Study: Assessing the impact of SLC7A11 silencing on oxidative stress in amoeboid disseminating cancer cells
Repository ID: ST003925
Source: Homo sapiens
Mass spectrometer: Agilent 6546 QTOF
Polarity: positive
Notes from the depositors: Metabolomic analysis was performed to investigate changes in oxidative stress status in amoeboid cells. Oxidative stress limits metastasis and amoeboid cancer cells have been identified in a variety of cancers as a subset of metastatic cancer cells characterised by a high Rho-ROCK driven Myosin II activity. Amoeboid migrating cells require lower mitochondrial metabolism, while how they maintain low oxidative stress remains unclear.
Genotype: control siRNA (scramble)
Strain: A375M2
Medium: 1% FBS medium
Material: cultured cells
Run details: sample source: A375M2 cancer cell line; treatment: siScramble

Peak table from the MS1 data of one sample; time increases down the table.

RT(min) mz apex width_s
8.32 214.042 5.3e3 16
8.34 369.211 2.2e4 7
8.34 1063.210 2.1e4 17
8.34 160.042 1.8e4 16
8.34 326.077 9.9e3 18
8.34 162.021 5.4e3 17
8.35 530.189 1.9e4 8
8.35 633.059 1.5e4 19
8.35 1080.179 1.4e4 17
8.35 197.989 1.4e4 20
8.35 909.229 1.1e4 8
8.35 1101.154 9.4e3 8
8.35 144.065 9.3e3 6
8.35 536.269 7.7e3 4
8.35 1255.138 7.6e3 8
8.35 1117.120 6.9e3 14
8.35 116.070 5.8e3 16
8.37 823.009 2.0e4 6
8.37 631.072 1.9e4 8
8.37 653.061 1.5e4 8
8.37 684.994 1.0e4 6
8.37 141.102 9.6e3 4
8.37 807.040 7.4e3 6
8.37 860.957 7.4e3 6
8.37 562.179 5.5e3 12
8.37 1277.115 5.4e3 6
8.39 477.100 2.3e4 5
8.39 669.027 1.6e4 6
8.39 653.064 1.4e4 8
8.39 844.991 1.2e4 6
8.39 829.024 7.4e3 4
8.39 493.065 7.3e3 4
8.39 866.970 6.5e3 5
8.39 675.044 6.0e3 5
8.39 499.083 5.5e3 5
8.40 246.934 1.6e4 22
8.40 295.138 7.1e3 7
8.42 158.968 7.7e3 7
8.42 123.116 6.2e3 6
8.44 566.844 1.2e4 19
8.44 372.870 1.1e4 24
8.44 118.927 8.2e3 21
8.44 321.151 6.5e3 8
8.44 585.372 5.9e3 6
8.45 180.929 2.2e4 20
8.45 198.940 2.1e4 22
8.45 298.095 1.7e4 5
8.45 239.966 1.0e4 22
8.45 102.091 9.5e3 7
8.45 230.889 7.7e3 21
8.45 119.034 6.2e3 6
8.45 121.050 5.7e3 21
8.47 218.939 2.0e4 22
8.47 827.768 5.8e3 6
8.47 100.963 5.6e3 17
8.49 117.931 1.1e4 20
8.49 102.942 7.3e3 20
8.49 396.885 6.8e3 8
8.50 710.076 2.8e4 7
8.50 709.790 2.4e4 9
8.50 828.419 2.1e4 6
8.50 710.220 1.9e4 5
8.50 993.698 1.5e4 5
8.50 710.362 1.3e4 6
8.50 827.753 1.3e4 9
8.50 828.759 1.2e4 6
8.50 993.301 1.1e4 5
8.50 857.409 1.0e4 5
8.50 993.903 9.7e3 6
8.50 709.646 9.6e3 6
8.50 295.093 8.1e3 7
8.50 604.790 7.1e3 20
8.50 993.486 6.7e3 7
8.50 710.507 6.6e3 7
8.50 994.102 5.6e3 6
8.50 621.192 5.6e3 4
8.50 228.923 5.6e3 21
8.50 621.319 5.4e3 6
8.50 218.066 5.4e3 4
8.52 827.919 2.3e4 7
8.52 993.501 1.1e4 7
8.52 362.758 8.6e3 6
8.52 306.190 8.2e3 7
8.52 857.245 7.3e3 6
8.52 282.892 6.8e3 20
8.52 834.245 5.8e3 5
8.52 834.410 5.7e3 6
8.52 993.888 5.5e3 7
8.54 275.109 1.3e4 10
8.54 993.707 1.1e4 6
8.54 200.929 9.0e3 22
8.54 278.905 6.8e3 21
8.54 352.338 6.8e3 21
8.54 173.089 6.4e3 10
8.54 176.979 6.1e3 21
8.54 626.769 5.9e3 21
8.55 144.101 2.3e4 9
8.55 136.931 8.4e3 21
8.55 158.968 7.8e3 13
8.55 414.840 7.0e3 21
8.55 545.947 5.4e3 13
8.57 428.827 2.5e4 21
8.57 374.903 1.4e4 21
8.57 140.950 1.4e4 20
8.57 109.943 9.2e3 19
8.59 249.156 2.2e4 8
8.59 298.869 1.7e4 20
8.59 227.174 5.9e3 6
8.60 155.081 1.2e4 6
8.60 610.812 5.9e3 6
8.62 126.936 7.3e3 19
8.64 617.947 2.8e4 5
8.64 618.073 2.3e4 5
8.64 852.917 2.2e4 5
8.64 617.822 1.8e4 6
8.64 618.198 1.6e4 6
8.64 987.707 1.5e4 6
8.64 1023.502 1.3e4 6
8.64 992.504 1.3e4 5
8.64 992.902 1.2e4 5
8.64 992.705 1.2e4 6
8.64 1023.302 1.1e4 6
8.64 736.638 9.6e3 5
8.64 859.578 9.3e3 5
8.64 1023.101 9.0e3 4
8.64 618.447 8.7e3 4
8.64 995.698 7.9e3 6
8.64 731.217 7.6e3 4
8.64 711.358 7.6e3 4
8.64 1027.901 7.5e3 6
8.64 1030.887 7.2e3 7
8.64 857.070 7.1e3 8
8.64 997.101 7.1e3 4
8.64 731.360 6.7e3 5
8.64 852.583 6.5e3 6
8.64 829.583 6.4e3 4
8.64 788.422 6.4e3 5
8.64 995.895 6.4e3 6
8.64 295.128 6.3e3 4
8.64 736.925 6.3e3 4
8.64 827.253 6.2e3 5
8.64 888.568 6.1e3 4
8.64 863.072 5.8e3 5
8.64 856.582 5.8e3 6
8.64 1035.484 5.5e3 4
8.64 110.008 5.4e3 12
8.65 824.424 1.8e4 6
8.65 852.752 1.6e4 5
8.65 1234.884 1.4e4 5
8.65 859.244 1.3e4 6
8.65 711.645 1.3e4 5
8.65 830.081 1.2e4 6
8.65 1234.633 1.2e4 5
8.65 859.078 1.1e4 5
8.65 829.749 1.1e4 5
8.65 1031.090 1.1e4 5
8.65 711.786 1.1e4 5
8.65 1023.703 1.0e4 6
8.65 617.697 1.0e4 5
8.65 302.891 9.1e3 23
8.65 830.249 9.1e3 5
8.65 824.595 8.4e3 5
8.65 1235.382 8.4e3 6
8.65 1030.690 8.3e3 5
8.65 1031.294 8.1e3 4
8.65 1240.621 7.6e3 5
8.65 888.735 6.6e3 5
8.65 995.496 6.4e3 6
8.65 882.580 6.3e3 4
8.65 218.910 6.0e3 21
8.65 995.905 6.0e3 4
8.65 1023.904 6.0e3 5
8.65 1063.090 5.7e3 5
8.70 252.864 1.3e4 17
8.72 613.897 9.0e3 14
8.72 455.942 8.7e3 12
8.74 461.959 1.5e4 10
8.74 246.025 1.0e4 10
8.74 597.038 9.0e3 9
8.74 409.943 7.2e3 11
8.74 764.955 6.9e3 8
8.74 390.963 6.6e3 5
8.74 607.881 6.6e3 12
8.74 264.898 6.4e3 30
8.74 459.963 6.2e3 10
8.74 783.844 5.6e3 12
8.75 140.070 2.6e4 10
8.75 377.995 2.4e4 11
8.75 276.020 1.7e4 9
8.75 337.136 1.7e4 8
8.75 122.045 1.6e4 11
8.75 383.128 1.4e4 9
8.75 613.016 1.4e4 9
8.75 166.017 1.3e4 10
8.75 310.020 1.0e4 8
8.75 138.022 8.2e3 11
8.75 440.860 7.9e3 15
8.75 844.264 7.3e3 4
8.75 153.056 5.8e3 9
8.75 453.989 5.6e3 11
